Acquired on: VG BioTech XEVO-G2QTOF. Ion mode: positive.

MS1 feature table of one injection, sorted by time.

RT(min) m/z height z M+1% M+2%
12.88 111.970 5.4e2 - - -
12.89 299.891 7.2e2 - - -
12.89 183.964 4.9e2 - - -
12.89 300.897 7.5e2 - - -
12.89 138.995 5.2e2 - - -
12.89 114.965 3.9e2 - - -
12.89 153.983 6.7e2 - - -
12.89 180.990 6.7e2 - - -
12.89 276.897 3.7e2 - - -
12.89 90.510 3.5e2 - - -
12.89 187.958 5.6e2 - - -
12.89 287.890 3.8e2 - - -
12.89 155.993 3.8e2 - - -
12.90 300.892 4.9e2 - - -
12.90 153.012 7.7e2 - - -
12.90 270.887 5.6e2 - - -
12.90 155.996 3.9e2 - - -
12.90 140.960 3.9e2 - - -
12.90 167.983 3.5e2 - - -
12.90 183.988 8.5e2 - - -
12.90 88.510 5.6e2 - - -
12.90 170.975 3.8e2 - - -
12.90 158.007 6.1e2 - - -
12.90 131.931 5.3e2 - - -
12.90 152.996 4.0e2 - - -
12.90 304.885 3.3e2 - - -
12.90 146.974 6.0e2 - - -
12.90 174.956 5.7e2 - - -
12.90 299.911 3.5e2 - - -
12.90 206.434 3.4e2 - - -
12.91 114.968 4.9e2 - - -
12.91 99.513 4.0e2 - - -
12.91 148.473 5.0e2 - - -
12.91 284.914 3.3e2 - - -
12.91 149.958 7.9e2 - - -
12.91 127.967 3.6e2 - - -
12.91 270.890 5.9e2 - - -
12.91 167.998 4.2e2 - - -
12.92 315.886 3.4e2 - - -
12.92 90.503 7.5e2 - - -
12.92 197.936 4.6e2 - - -
12.92 342.814 4.4e2 - - -
12.92 127.969 3.8e2 - - -
12.92 217.864 3.5e2 - - -
12.92 160.948 3.5e2 - - -
12.92 256.894 8.2e2 - - -
12.92 256.917 6.7e2 - - -
12.92 230.891 3.7e2 - - -
12.92 214.890 3.5e2 - - -
12.93 142.958 4.9e2 - - -
12.93 126.954 4.0e2 - - -
12.93 124.957 3.8e2 - - -
12.93 156.993 3.3e2 - - -
12.93 139.470 6.1e2 - - -
12.93 203.972 5.5e2 - - -
12.93 280.914 4.7e2 - - -
12.93 313.813 5.6e2 - - -
12.93 158.004 6.8e2 - - -
12.93 425.764 4.9e2 - - -
12.93 183.936 4.6e2 - - -
12.93 167.982 3.9e2 - - -
12.93 160.953 3.5e2 - - -
12.93 342.809 3.3e2 - - -
12.93 127.972 3.7e2 - - -
12.93 214.893 3.4e2 - - -
12.93 275.859 3.4e2 - - -
12.94 396.736 4.2e2 - - -
12.94 197.931 3.9e2 - - -
12.94 370.837 8.1e2 1 28 -
12.94 313.818 5.8e2 - - -
12.94 255.915 5.7e2 - - -
12.94 280.919 4.4e2 - - -
12.94 353.838 3.9e2 - - -
12.94 245.853 3.9e2 - - -
12.94 167.999 3.8e2 - - -
12.94 109.523 4.2e2 - - -
12.94 287.886 4.6e2 - - -
12.95 227.984 4.8e2 - - -
12.95 313.811 4.8e2 - - -
12.95 358.813 4.5e2 1 40 -
12.95 148.974 4.2e2 - - -
12.95 112.520 4.4e2 - - -
12.95 212.882 4.4e2 - - -
12.95 458.742 4.2e2 - - -
12.95 200.993 3.8e2 - - -
12.95 156.988 3.7e2 - - -
12.95 154.966 8.5e2 - - -
12.95 201.009 4.0e2 - - -
12.95 130.010 3.5e2 - - -
12.95 114.971 6.3e2 - - -
12.95 243.884 4.9e2 - - -
12.95 129.952 3.5e2 - - -
12.95 270.887 7.5e2 - - -
12.95 255.920 4.2e2 - - -
12.95 155.975 3.5e2 - - -
12.96 256.891 5.2e2 - - -
12.96 280.913 4.3e2 - - -
12.96 223.992 5.0e2 - - -
12.96 138.993 5.0e2 - - -
12.96 420.799 3.4e2 - - -
12.96 127.968 5.6e2 - - -
12.96 108.964 4.5e2 - - -
12.96 88.507 3.6e2 - - -
12.96 125.966 4.1e2 - - -
12.96 270.890 7.1e2 - - -
12.96 283.917 4.0e2 - - -
12.96 170.981 3.6e2 - - -
12.97 152.996 4.4e2 - - -
12.97 125.470 3.4e2 - - -
12.97 139.988 8.0e2 - - -
12.97 259.889 6.3e2 - - -
12.97 153.013 5.1e2 - - -
12.97 299.914 4.9e2 - - -
12.97 170.470 8.1e2 - - -
12.97 167.985 4.6e2 - - -
12.97 126.957 6.4e2 - - -
12.97 129.954 3.8e2 - - -
12.97 227.987 3.6e2 - - -
12.98 180.991 7.8e2 - - -
12.98 223.989 7.0e2 - - -
12.98 138.996 5.0e2 - - -
12.98 145.986 3.9e2 - - -
12.98 146.973 5.6e2 - - -
12.98 99.015 3.6e2 - - -
12.98 300.901 3.4e2 - - -
13.00 262.858 6.8e2 - - -
13.00 195.991 4.6e2 - - -
13.00 89.940 4.5e2 - - -
13.00 287.888 7.8e2 - - -
13.00 208.421 5.4e2 - - -
13.00 260.874 4.4e2 - - -
13.01 206.436 7.8e2 2 27 -
13.01 170.972 5.1e2 - - -
13.01 148.971 3.5e2 - - -
13.01 281.386 7.8e2 - - -
13.01 148.473 5.4e2 - - -
13.01 127.961 3.4e2 - - -
13.01 172.995 5.4e2 - - -
13.01 228.934 4.1e2 - - -
13.01 242.888 3.8e2 - - -
13.01 184.963 7.8e2 - - -
13.01 301.890 5.6e2 - - -
13.02 111.969 6.6e2 - - -
13.02 91.505 4.3e2 - - -
13.02 135.947 3.8e2 - - -
13.02 195.994 5.6e2 - - -
13.02 88.509 5.2e2 - - -
13.02 91.501 4.2e2 - - -
13.02 140.962 4.1e2 - - -
13.02 168.485 5.1e2 - - -
13.03 304.891 8.3e2 - - -
13.03 114.964 6.6e2 - - -
13.03 160.966 5.3e2 - - -
13.03 263.860 4.0e2 - - -
13.03 227.987 3.8e2 - - -
13.04 262.861 5.7e2 - - -
13.04 112.519 3.5e2 - - -
13.04 148.962 3.4e2 - - -
13.04 97.960 3.6e2 - - -
13.04 148.471 8.1e2 - - -
13.04 262.854 4.8e2 - - -
13.04 183.985 7.9e2 - - -
13.04 201.008 4.7e2 - - -
13.04 99.514 3.7e2 - - -
13.05 109.024 6.2e2 - - -
13.05 134.479 3.6e2 - - -
13.05 138.988 3.5e2 - - -
13.05 115.965 5.6e2 - - -
13.05 94.966 3.7e2 - - -
13.05 126.957 4.9e2 - - -
13.05 89.941 4.2e2 - - -
13.05 408.795 4.7e2 - - -
13.06 293.860 3.5e2 - - -
13.06 135.948 3.5e2 - - -
13.06 208.943 3.8e2 - - -
13.06 114.963 3.6e2 - - -
13.06 148.972 3.7e2 - - -
13.06 131.969 7.8e2 - - -
13.06 266.885 3.8e2 - - -
13.06 139.984 4.0e2 - - -
13.07 270.884 4.2e2 - - -
13.07 301.889 3.7e2 - - -
13.07 160.965 3.6e2 - - -
13.07 260.873 4.6e2 - - -
13.07 172.996 4.6e2 - - -
13.07 259.890 3.7e2 - - -
13.07 256.891 3.4e2 - - -
13.07 129.956 3.4e2 - - -
13.07 111.970 6.6e2 - - -
13.07 172.959 3.5e2 - - -
13.08 287.889 7.2e2 1 19 -
13.08 206.435 6.3e2 - - -
13.08 260.869 4.5e2 - - -
13.08 108.961 3.4e2 - - -
13.09 304.890 7.7e2 1 14 -
13.09 263.868 4.6e2 - - -
13.09 139.988 4.5e2 - - -
13.09 494.811 4.3e2 - - -
13.09 127.458 3.9e2 - - -
13.09 408.790 7.2e2 - - -
13.09 304.895 6.6e2 - - -
13.09 125.964 3.5e2 - - -
13.10 129.957 4.0e2 - - -
13.10 287.889 7.4e2 - - -
13.10 141.986 3.5e2 - - -
13.10 131.930 3.8e2 - - -
13.10 208.945 3.4e2 - - -
13.10 262.857 5.4e2 - - -
13.11 111.971 7.6e2 - - -
13.11 453.793 6.8e2 1 27 -
13.11 186.982 4.0e2 - - -
13.11 137.965 3.8e2 - - -
13.11 299.919 3.4e2 - - -
13.11 182.960 7.6e2 - - -
13.11 304.890 5.6e2 - - -
13.11 115.965 3.9e2 - - -
13.12 246.865 4.9e2 - - -
13.12 129.953 4.2e2 - - -
13.13 178.991 3.4e2 - - -
13.13 260.872 3.4e2 - - -
13.13 262.853 4.8e2 - - -
13.14 262.857 5.5e2 - - -
13.14 90.504 4.2e2 - - -
13.14 111.971 4.2e2 - - -
13.14 141.985 3.4e2 - - -
13.15 275.892 6.3e2 - - -
13.15 131.972 3.7e2 - - -
13.15 287.888 4.3e2 - - -
13.15 276.894 6.0e2 - - -
13.16 453.781 6.2e2 - - -
13.16 408.785 4.3e2 - - -
13.16 126.960 3.8e2 - - -
13.16 160.962 4.6e2 - - -
13.16 259.893 3.5e2 - - -
13.16 90.508 5.6e2 - - -
13.16 262.860 4.6e2 - - -
13.16 259.888 4.0e2 - - -
13.16 287.892 3.5e2 - - -
13.16 89.941 3.3e2 - - -
13.17 114.972 8.4e2 - - -
13.17 304.893 5.2e2 - - -
13.17 184.959 5.5e2 - - -
13.17 263.865 5.1e2 - - -
13.17 275.888 5.9e2 - - -
13.17 236.939 4.3e2 - - -
13.17 178.992 3.5e2 - - -
13.18 139.989 3.3e2 - - -
13.18 137.967 3.3e2 - - -
13.18 183.990 3.3e2 - - -
13.18 97.960 3.4e2 - - -
13.18 184.963 5.6e2 - - -
13.18 110.520 4.1e2 - - -
13.18 115.962 3.6e2 - - -
13.19 182.963 8.0e2 - - -
13.19 408.781 3.4e2 - - -
13.20 129.955 3.6e2 - - -
13.20 145.956 4.4e2 - - -
13.20 140.997 4.0e2 - - -
13.21 187.960 5.2e2 - - -
13.21 158.004 5.1e2 - - -
13.22 118.943 4.3e2 - - -
13.22 97.961 3.5e2 - - -
13.22 184.988 4.1e2 - - -
13.22 131.965 4.1e2 - - -
13.23 160.963 3.3e2 - - -
13.23 276.899 3.5e2 - - -
13.24 110.520 5.3e2 - - -
13.24 131.970 3.3e2 - - -
13.24 89.941 3.9e2 - - -
13.24 276.896 4.0e2 - - -
13.24 112.019 8.0e2 - - -
13.24 180.990 3.6e2 - - -
13.25 246.863 3.7e2 - - -
13.27 276.898 5.2e2 - - -
13.27 145.956 5.1e2 - - -
13.27 182.964 5.7e2 - - -
13.28 169.977 6.4e2 - - -
13.28 263.866 3.7e2 - - -
13.29 235.872 3.5e2 - - -
13.29 111.969 3.8e2 - - -
13.29 304.889 3.4e2 - - -
13.29 276.898 3.4e2 - - -
13.29 303.889 6.1e2 - - -
13.30 275.892 4.1e2 - - -
13.30 154.991 6.5e2 - - -
13.30 263.867 4.2e2 - - -
13.31 131.968 3.4e2 - - -
13.32 408.787 4.4e2 - - -
13.32 182.960 4.1e2 - - -
13.32 246.864 3.6e2 - - -
13.33 182.964 4.8e2 - - -
13.33 453.784 4.3e2 - - -
13.33 262.863 3.7e2 - - -
13.33 128.972 3.6e2 - - -
13.33 187.956 3.6e2 - - -
13.34 280.866 3.8e2 - - -
13.34 187.962 4.3e2 - - -
13.34 112.019 3.5e2 - - -
13.35 182.966 4.9e2 1 21 -
13.35 262.859 5.3e2 - - -
13.36 276.899 3.8e2 - - -
13.36 114.973 6.0e2 - - -
13.36 182.963 4.9e2 - - -
13.36 199.990 3.3e2 - - -
13.36 154.968 6.4e2 - - -
13.36 241.886 4.5e2 - - -
13.36 154.993 4.3e2 - - -
13.36 140.997 3.5e2 - - -
13.37 187.962 3.7e2 - - -
13.37 258.889 7.9e2 - - -
13.37 182.964 5.7e2 - - -
13.37 263.867 5.2e2 - - -
13.38 303.886 5.0e2 - - -
13.38 187.959 4.3e2 - - -
13.39 235.871 3.5e2 - - -
13.39 241.885 5.1e2 - - -
13.39 98.513 4.4e2 - - -
13.40 156.965 6.3e2 - - -
13.40 199.989 3.5e2 - - -
13.40 154.988 4.5e2 - - -
13.41 241.883 3.7e2 - - -
13.41 408.791 3.6e2 - - -
13.41 453.792 3.4e2 - - -
13.42 156.967 6.9e2 - - -
13.42 184.961 3.7e2 - - -
13.42 276.896 3.6e2 - - -
13.42 154.992 4.5e2 - - -
13.43 136.948 3.4e2 - - -
13.44 184.987 6.7e2 - - -
13.44 263.866 5.4e2 - - -
13.44 187.963 3.9e2 - - -
13.45 114.971 4.6e2 - - -
13.45 262.860 3.9e2 - - -
13.46 258.888 6.4e2 - - -
13.46 112.957 3.6e2 - - -
13.46 184.960 3.5e2 - - -
13.46 161.970 3.4e2 - - -
13.47 187.955 3.8e2 - - -
13.47 241.886 5.0e2 - - -
13.48 303.885 3.6e2 - - -
13.48 182.962 5.3e2 - - -
13.49 114.968 3.6e2 - - -
13.49 169.978 3.8e2 - - -
13.52 154.993 4.2e2 - - -
13.53 184.964 3.4e2 - - -
13.53 89.509 3.4e2 - - -
13.54 161.971 4.2e2 - - -
13.54 154.970 3.8e2 - - -
13.55 182.964 5.0e2 - - -
13.55 136.952 5.1e2 - - -
13.55 107.952 7.4e2 - - -
13.56 156.965 6.7e2 - - -
13.56 100.934 3.4e2 - - -
13.56 182.964 4.2e2 - - -
13.57 156.967 5.3e2 - - -
13.57 159.964 4.1e2 - - -
13.57 96.962 7.7e2 - - -
13.57 146.940 3.7e2 - - -
13.57 235.874 3.3e2 - - -
13.58 97.971 7.7e2 - - -
13.58 263.869 3.9e2 - - -
13.58 241.887 3.5e2 - - -
13.58 142.966 4.1e2 - - -
13.58 111.021 3.7e2 - - -
13.59 146.937 3.6e2 - - -
13.59 241.884 3.5e2 - - -
13.59 184.983 3.5e2 - - -
13.60 145.956 4.5e2 - - -
13.61 263.871 3.6e2 - - -
13.61 154.969 3.8e2 - - -
13.62 263.866 3.5e2 - - -
13.62 140.997 3.5e2 - - -
13.64 182.959 4.8e2 - - -
13.64 187.962 4.2e2 - - -
13.66 136.952 4.2e2 - - -
13.66 96.962 7.1e2 - - -
13.68 159.964 6.6e2 - - -
13.68 136.948 3.5e2 - - -
13.70 156.966 4.7e2 - - -
13.72 159.962 4.3e2 - - -
13.72 184.989 3.6e2 - - -
13.72 262.861 3.4e2 - - -
13.72 235.872 3.6e2 - - -
13.73 96.962 7.0e2 - - -
13.74 156.967 5.1e2 - - -
13.74 262.862 3.4e2 - - -
13.75 136.955 4.1e2 - - -
13.76 161.971 4.3e2 - - -
13.78 161.974 3.8e2 - - -
13.78 145.954 4.8e2 - - -
13.78 136.952 3.9e2 - - -
13.79 184.986 3.7e2 - - -
13.79 114.970 3.4e2 - - -
13.79 142.964 4.9e2 - - -
13.81 159.965 5.6e2 - - -
13.81 114.972 4.1e2 - - -
13.81 161.971 4.1e2 - - -
13.82 145.956 5.5e2 - - -
13.82 258.886 4.2e2 - - -
13.83 159.971 5.3e2 - - -
